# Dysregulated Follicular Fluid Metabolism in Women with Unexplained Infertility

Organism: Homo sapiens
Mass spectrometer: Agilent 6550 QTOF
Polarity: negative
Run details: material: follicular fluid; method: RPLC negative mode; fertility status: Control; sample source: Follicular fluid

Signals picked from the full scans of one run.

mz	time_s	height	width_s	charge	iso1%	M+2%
813.2629	369	6.2e2	19	-	-	-
740.3519	371	2.3e3	39	1	39	-
549.2074	371	1.8e3	24	-	-	-
562.2043	371	1.6e3	31	-	-	-
228.9896	371	1.5e3	20	-	-	-
376.9942	371	1.5e3	61	-	-	-
267.1220	371	1.4e3	14	-	-	-
306.9932	371	1.4e3	51	-	-	-
431.1284	371	1.3e3	40	-	-	-
404.9956	371	1.1e3	38	-	-	-
497.0163	371	1.1e3	26	-	-	-
276.9920	371	1.0e3	39	-	-	-
488.1916	371	1.0e3	25	-	-	-
236.9906	371	9.8e2	43	-	-	-
861.4301	371	8.7e2	22	-	-	-
640.2638	371	7.5e2	17	-	-	-
197.0008	371	6.9e2	19	-	-	-
470.2020	371	6.8e2	11	-	-	-
233.0011	371	6.4e2	14	-	-	-
230.8599	371	5.6e2	15	-	-	-
463.0850	374	1.7e3	35	-	-	-
340.9908	374	1.6e3	72	-	-	-
220.9820	374	1.3e3	27	-	-	-
262.9935	374	1.2e3	71	-	-	-
267.1198	374	1.1e3	22	-	-	-
529.2247	374	1.0e3	33	-	-	-
323.1802	374	8.9e2	32	-	-	-
222.9964	374	8.4e2	25	-	-	-
168.9880	374	5.9e2	33	-	-	-
136.8895	375	2.9e3	256	-	-	-
434.2337	375	2.0e3	25	-	-	-
486.0850	375	1.7e3	38	-	-	-
403.1596	375	1.5e3	31	-	-	-
465.0904	375	1.5e3	45	1	38	-
328.9837	375	1.5e3	16	-	-	-
422.9961	375	1.4e3	22	-	-	-
360.9975	375	1.3e3	19	-	-	-
327.2146	375	1.1e3	99	-	-	-
561.0178	375	7.8e2	15	-	-	-
129.8918	375	6.8e2	30	-	-	-
158.8916	375	6.7e2	17	-	-	-
762.3326	377	1.9e3	42	1	49	-
204.9888	377	1.5e3	86	-	-	-
232.9865	377	1.2e3	23	-	-	-
225.8434	377	1.1e3	106	-	-	-
268.9910	377	1.0e3	32	-	-	-
819.2862	377	1.0e3	22	-	-	-
214.9939	377	9.9e2	25	-	-	-
529.2351	377	9.7e2	19	-	-	-
557.0167	377	9.4e2	16	-	-	-
577.0247	377	9.3e2	31	-	-	-
581.0085	377	9.0e2	41	-	-	-
146.9855	377	8.9e2	13	-	-	-
234.9967	377	8.3e2	50	-	-	-
239.1622	380	2.6e3	43	-	-	-
642.2784	380	2.2e3	26	1	37	-
409.1650	380	1.6e3	71	-	-	-
443.1003	380	1.5e3	51	-	-	-
290.9884	380	1.4e3	39	-	-	-
990.4739	380	9.7e2	19	-	-	-
445.1033	380	9.0e2	28	-	-	-
162.0180	380	8.5e2	105	-	-	-
678.2517	380	7.2e2	13	-	-	-
429.2602	380	6.1e2	21	-	-	-
405.0015	382	1.4e3	39	-	-	-
426.2136	382	1.3e3	31	-	-	-
187.0009	382	1.3e3	35	-	-	-
167.0179	382	1.1e3	58	-	-	-
603.0054	382	1.0e3	40	-	-	-
526.2262	382	8.2e2	17	-	-	-
176.9962	382	8.1e2	40	-	-	-
988.4601	382	7.7e2	22	-	-	-
429.1965	382	7.4e2	11	-	-	-
435.2360	382	6.2e2	15	-	-	-
426.9710	386	3.4e3	60	-	-	-
373.1752	386	1.9e3	49	-	-	-
489.0928	386	1.8e3	33	-	-	-
180.9897	386	1.7e3	18	-	-	-
248.9931	386	1.7e3	51	-	-	-
211.0203	386	1.6e3	56	-	-	-
420.9924	386	1.4e3	23	-	-	-
835.4233	386	1.3e3	27	-	-	-
601.0028	386	1.1e3	26	-	-	-
311.1852	386	1.0e3	19	-	-	-
480.0661	386	1.0e3	53	-	-	-
376.2257	386	9.0e2	18	-	-	-
833.4112	386	8.5e2	23	-	-	-
510.2434	386	8.0e2	18	-	-	-
355.1564	386	7.8e2	23	-	-	-
567.0090	386	7.2e2	46	-	-	-
581.1640	386	6.9e2	20	-	-	-
361.2351	388	3.6e3	35	1	28	-
395.1995	388	2.2e3	23	-	-	-
501.2225	388	2.0e3	27	-	-	-
444.9988	388	1.2e3	37	-	-	-
583.1757	388	1.1e3	57	-	-	-
233.1514	388	1.1e3	41	-	-	-
503.2223	388	1.1e3	23	-	-	-
160.9131	388	1.1e3	58	-	-	-
479.1682	388	9.2e2	27	-	-	-
140.9164	388	8.3e2	23	-	-	-
495.1212	388	7.0e2	23	-	-	-
289.0069	388	6.7e2	22	-	-	-
262.7809	388	5.5e2	17	-	-	-
166.8321	392	2.8e3	146	-	-	-
449.1688	392	2.2e3	27	1	37	44
161.8411	392	2.2e3	292	-	-	-
439.1320	392	1.9e3	44	-	-	-
141.8885	392	1.1e3	220	-	-	-
605.0089	392	7.3e2	38	-	-	-
236.8953	392	5.7e2	16	-	-	-
386.9928	394	1.6e3	85	-	-	-
408.9943	394	1.5e3	91	-	-	-
364.9935	394	1.5e3	22	-	-	-
384.1892	394	1.3e3	72	-	-	-
506.2603	394	1.1e3	18	-	-	-
407.1355	394	8.1e2	23	-	-	-
257.1729	397	1.4e3	44	-	-	-
302.9898	397	1.3e3	45	-	-	-
527.0081	397	1.3e3	51	-	-	-
174.9192	397	1.1e3	71	-	-	-
194.0808	397	1.0e3	35	-	-	-
577.0129	397	9.5e2	13	-	-	-
429.2173	397	8.8e2	15	-	-	-
333.2041	397	7.3e2	26	-	-	-
188.9935	397	6.7e2	20	-	-	-
455.2232	398	3.0e3	33	1	25	-
491.2293	398	2.6e3	25	-	-	-
342.9869	398	1.8e3	109	-	-	-
613.3537	398	1.7e3	23	-	-	-
300.9949	398	1.6e3	21	-	-	-
292.9851	398	1.5e3	112	-	-	-
278.9894	398	1.4e3	32	-	-	-
471.1561	398	9.4e2	58	-	-	-
459.1407	398	8.6e2	42	-	-	-
431.2262	398	7.8e2	34	-	-	-
148.8895	401	1.7e3	113	-	-	-
627.3682	401	1.3e3	28	-	-	-
326.9882	401	1.3e3	40	-	-	-
274.9932	401	1.3e3	100	-	-	-
460.0023	401	8.3e2	21	-	-	-
331.2445	401	7.9e2	25	-	-	-
583.2695	403	2.4e3	23	-	-	-
463.0793	403	1.5e3	38	-	-	-
431.1851	403	1.1e3	30	-	-	-
555.1510	403	8.9e2	35	-	-	-
242.0779	403	8.3e2	71	-	-	-
359.2181	403	8.0e2	25	-	-	-
547.0188	406	1.7e3	38	-	-	-
443.2176	406	1.4e3	25	-	-	-
325.1970	406	1.1e3	45	-	-	-
335.2190	406	1.1e3	50	-	-	-
222.9939	406	8.7e2	47	-	-	-
193.0097	406	8.1e2	42	-	-	-
394.9931	409	2.0e3	111	-	-	-
163.8387	409	1.7e3	170	-	-	-
522.2535	409	1.3e3	17	-	-	-
132.9895	409	1.1e3	47	-	-	-
473.1667	409	1.1e3	44	-	-	-
287.2197	409	1.1e3	42	-	-	-
626.3491	409	1.0e3	16	-	-	-
159.8458	409	1.0e3	44	-	-	-
142.9916	409	9.0e2	122	-	-	-
122.8927	409	7.5e2	20	-	-	-
150.8851	413	3.6e3	144	-	-	-
569.2417	413	2.0e3	16	-	-	-
223.1675	413	1.9e3	44	-	-	-
463.0031	413	1.9e3	59	-	-	-
168.8351	413	1.8e3	77	-	-	-
228.9910	413	1.7e3	42	-	-	-
414.9970	413	1.7e3	34	-	-	-
437.0038	413	1.7e3	65	-	-	-
190.8898	413	1.6e3	101	-	-	-
325.1992	413	1.4e3	29	-	-	-
241.1781	413	1.3e3	41	-	-	-
211.0123	413	1.3e3	28	-	-	-
128.9951	413	1.1e3	94	-	-	-
176.9250	413	1.1e3	81	-	-	-
514.2723	413	1.1e3	26	-	-	-
141.8677	413	1.0e3	157	-	-	-
438.2176	413	1.0e3	20	-	-	-
595.0066	413	9.8e2	25	-	-	-
567.2309	413	9.6e2	32	-	-	-
230.8620	413	7.0e2	26	-	-	-
185.8728	416	3.6e3	166	-	-	-
446.2863	416	3.4e3	30	-	-	-
659.3901	416	2.6e3	24	1	48	-
376.9909	416	2.3e3	161	-	-	-
487.0127	416	2.2e3	40	-	-	-
396.9963	416	1.9e3	101	-	-	-
156.9192	416	1.7e3	116	-	-	-
228.8630	416	1.7e3	84	-	-	-
220.9822	416	1.7e3	22	-	-	-
332.9886	416	1.6e3	87	-	-	-
178.8813	416	1.2e3	37	-	-	-
140.9500	416	1.1e3	64	-	-	-
202.9930	416	1.1e3	101	-	-	-
190.9932	416	1.0e3	90	-	-	-
571.2445	416	1.0e3	20	-	-	-
176.8844	416	9.9e2	92	-	-	-
